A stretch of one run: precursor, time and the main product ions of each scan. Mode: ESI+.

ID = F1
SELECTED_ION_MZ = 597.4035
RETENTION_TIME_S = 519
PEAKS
[597.407:10000]
[261.136:5073]
[595.395:4634]
[594.427:3015]
[594.498:1266]
[594.340:1146]
[283.160:1005]
[161.136:925]
[262.142:834]

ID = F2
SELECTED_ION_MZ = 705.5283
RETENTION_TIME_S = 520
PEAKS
[705.525:10000]
[365.142:3328]
[703.508:1671]
[702.502:837]
[366.144:695]
[542.446:646]
[226.955:598]
[703.963:404]
[702.444:331]
[702.968:280]
[665.762:247]
[670.467:238]
[671.438:211]
[337.116:202]
[543.452:187]

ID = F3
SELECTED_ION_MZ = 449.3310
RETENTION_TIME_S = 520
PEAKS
[449.334:10000]
[446.417:497]
[447.305:434]
[447.394:333]
[447.439:333]

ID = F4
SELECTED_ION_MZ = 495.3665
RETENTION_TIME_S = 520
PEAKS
[493.353:10000]
[158.966:8765]
[493.416:8623]
[199.111:5527]
[242.287:5527]
[270.325:4288]
[492.339:4003]
[492.433:4003]
[109.106:3953]
[492.483:3763]
[382.839:3716]

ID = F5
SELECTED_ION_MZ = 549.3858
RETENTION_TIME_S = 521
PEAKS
[549.384:10000]
[547.368:6167]
[337.112:5957]
[546.377:2240]
[546.496:1254]
[546.869:658]
[338.110:582]
[233.083:519]
[265.194:487]
[249.153:481]

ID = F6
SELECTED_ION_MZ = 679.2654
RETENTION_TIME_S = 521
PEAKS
[365.143:10000]
[337.111:4500]
[677.458:3792]
[366.142:1624]
[338.115:1104]
[675.965:711]
[676.458:623]

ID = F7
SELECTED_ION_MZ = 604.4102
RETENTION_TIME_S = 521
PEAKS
[604.409:10000]
[365.142:1522]
[601.449:1116]
[602.444:644]
[101.060:589]
[602.908:419]
[428.241:397]
[602.369:297]
[366.155:205]
[601.898:202]
[261.111:197]
[337.106:197]
[120.991:192]
[449.330:192]

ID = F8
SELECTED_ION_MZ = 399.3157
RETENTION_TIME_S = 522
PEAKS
[399.315:10000]
[396.463:674]
[397.321:430]
[107.092:381]
[109.102:377]

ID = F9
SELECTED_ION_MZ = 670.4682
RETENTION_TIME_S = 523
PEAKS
[670.469:10000]
[667.521:606]
[667.468:525]
[667.425:336]
[668.463:291]
[668.513:287]
[117.094:130]
[667.917:91]
[668.392:89]
[667.353:81]
[157.108:75]
[668.344:66]

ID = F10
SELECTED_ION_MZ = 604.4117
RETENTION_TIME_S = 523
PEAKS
[604.410:10000]
[365.143:1372]
[601.428:959]
[602.428:823]
[602.475:569]
[601.359:429]
[261.116:405]
[337.110:385]
[101.064:374]
[601.915:304]
[133.088:249]
[305.177:234]
[602.899:226]
[366.142:221]

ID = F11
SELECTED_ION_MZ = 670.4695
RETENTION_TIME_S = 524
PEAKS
[670.469:10000]
[667.519:155]
[667.440:138]
[117.092:112]
[668.459:91]
[668.534:84]
[563.388:72]
[389.255:69]
[175.135:62]
[668.942:51]
[447.301:51]

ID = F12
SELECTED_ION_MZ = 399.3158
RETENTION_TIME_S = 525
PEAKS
[399.315:10000]
[396.470:435]
[397.296:362]

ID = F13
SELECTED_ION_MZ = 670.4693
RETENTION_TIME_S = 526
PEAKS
[670.470:10000]
[667.525:90]
[667.463:67]
[389.258:65]
[117.092:63]
[447.298:58]
[668.472:54]
[621.427:50]

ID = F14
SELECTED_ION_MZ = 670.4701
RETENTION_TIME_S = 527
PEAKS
[670.470:10000]
[667.516:82]
[667.458:75]
[117.093:71]
[667.424:63]
[668.476:53]
[389.258:51]

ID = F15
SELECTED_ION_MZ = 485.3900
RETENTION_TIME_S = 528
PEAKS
[485.391:10000]
[483.366:521]
[443.296:325]
[482.437:320]
[466.408:305]
[483.456:274]
[165.092:262]
[482.371:242]

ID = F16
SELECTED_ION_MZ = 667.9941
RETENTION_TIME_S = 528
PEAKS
[524.515:10000]
[665.496:5571]
[447.303:5215]
[666.440:5078]
[665.463:4888]
[117.093:4553]
[389.259:4419]
[563.387:3860]
[505.343:3591]
[157.105:3223]
[175.135:3142]
[525.518:3076]
[664.478:2450]
[621.429:1879]
[313.203:1722]
[448.300:1577]
[429.291:1465]
[664.615:1432]

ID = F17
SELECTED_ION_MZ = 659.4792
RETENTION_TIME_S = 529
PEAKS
[657.502:10000]
[447.299:5835]
[309.287:5137]
[117.093:4229]
[175.136:3999]
[389.257:3918]
[305.164:3696]
[505.347:3545]
[621.434:2998]
[157.105:2666]
[313.203:2090]
[656.452:1859]
[233.176:1852]
[331.212:1837]
[563.388:1787]
[157.124:1477]
[371.247:1455]
[390.262:1383]
[448.305:1361]
[332.216:1311]
[655.941:1203]
[561.371:1124]

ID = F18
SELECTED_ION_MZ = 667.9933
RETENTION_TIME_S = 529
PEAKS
[524.512:10000]
[665.444:6392]
[665.493:5776]
[525.521:4763]
[389.261:4001]
[447.302:3992]
[117.091:3818]
[666.469:3657]
[505.350:3599]
[175.137:3472]
[664.493:3379]
[233.179:2837]
[621.429:2825]
[186.122:2388]
[331.223:2180]
[365.140:2180]
[407.210:1973]
[665.961:1846]
[313.203:1810]
[563.383:1685]

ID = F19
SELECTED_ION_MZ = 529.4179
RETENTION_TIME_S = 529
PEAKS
[526.472:10000]
[529.419:9546]
[527.476:4856]
[527.403:1608]
[526.373:777]
[508.458:652]
[437.403:545]
[253.147:487]

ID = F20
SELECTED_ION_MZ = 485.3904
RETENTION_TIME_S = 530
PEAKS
[485.390:10000]
[483.352:2264]
[482.441:423]
[483.439:376]
[165.094:324]
[240.922:317]
[95.087:302]

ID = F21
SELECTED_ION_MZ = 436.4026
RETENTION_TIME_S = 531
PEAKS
[436.402:10000]
[151.126:344]
[433.312:221]
[107.088:195]

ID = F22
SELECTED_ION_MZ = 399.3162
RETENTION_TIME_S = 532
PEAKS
[399.315:10000]
[397.337:1743]

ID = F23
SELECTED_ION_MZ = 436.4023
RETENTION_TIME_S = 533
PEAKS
[436.402:10000]
[235.177:338]
[109.101:327]
[287.246:317]
[151.123:243]
[137.133:215]
[419.344:215]
[177.165:205]
[184.890:187]
[423.371:187]
[300.888:184]
[163.152:180]

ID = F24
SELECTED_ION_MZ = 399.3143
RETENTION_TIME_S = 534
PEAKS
[399.318:10000]
[383.336:767]
[397.337:616]
[365.331:605]
[159.120:547]
[95.087:500]
[149.141:479]
[175.111:339]
[397.304:332]
[160.120:322]
[135.118:291]
[253.201:287]
[157.103:267]

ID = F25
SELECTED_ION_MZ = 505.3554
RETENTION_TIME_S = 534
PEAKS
[505.358:10000]
[461.340:1047]
[503.361:898]
[502.359:864]
[502.857:290]
[463.366:279]
[184.895:276]
[462.340:242]
[463.328:211]

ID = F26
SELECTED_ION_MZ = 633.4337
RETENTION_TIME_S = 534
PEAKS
[633.432:10000]
[631.435:3467]
[226.956:934]
[630.473:887]
[608.064:548]
[283.264:528]
[101.063:453]
[309.285:403]
[630.927:362]
[158.963:323]
[337.116:230]

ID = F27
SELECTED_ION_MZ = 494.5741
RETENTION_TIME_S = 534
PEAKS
[494.576:10000]
[492.387:586]
[492.548:346]
[226.956:313]
[90.978:308]
[400.840:292]
[240.921:267]
[360.862:219]

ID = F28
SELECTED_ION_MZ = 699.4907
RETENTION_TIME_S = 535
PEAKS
[699.492:10000]
[697.472:381]
[696.447:314]
[459.329:234]
[697.986:206]
[226.953:195]
[349.189:193]
[311.302:145]
[696.539:134]
[401.235:84]
[670.966:81]
[460.335:79]
[652.416:78]
[117.091:70]
[447.301:63]
[175.131:61]
[189.116:59]
[621.424:58]
[312.302:57]
[696.107:57]
[387.256:56]
[679.477:55]

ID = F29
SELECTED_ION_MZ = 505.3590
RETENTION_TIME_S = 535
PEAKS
[505.361:10000]
[502.355:783]
[503.361:587]
[502.859:475]
[463.362:272]
[481.380:261]
[461.337:254]
[489.347:196]
[464.359:192]

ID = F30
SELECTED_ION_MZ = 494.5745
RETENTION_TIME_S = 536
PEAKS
[494.576:10000]
[226.955:456]
[492.387:440]
[400.857:324]
[90.978:270]
[158.966:262]
[242.285:219]
[491.325:219]

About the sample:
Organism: Homo sapiens
Acquired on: impact
Method: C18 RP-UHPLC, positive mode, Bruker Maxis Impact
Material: Urine
Dataset: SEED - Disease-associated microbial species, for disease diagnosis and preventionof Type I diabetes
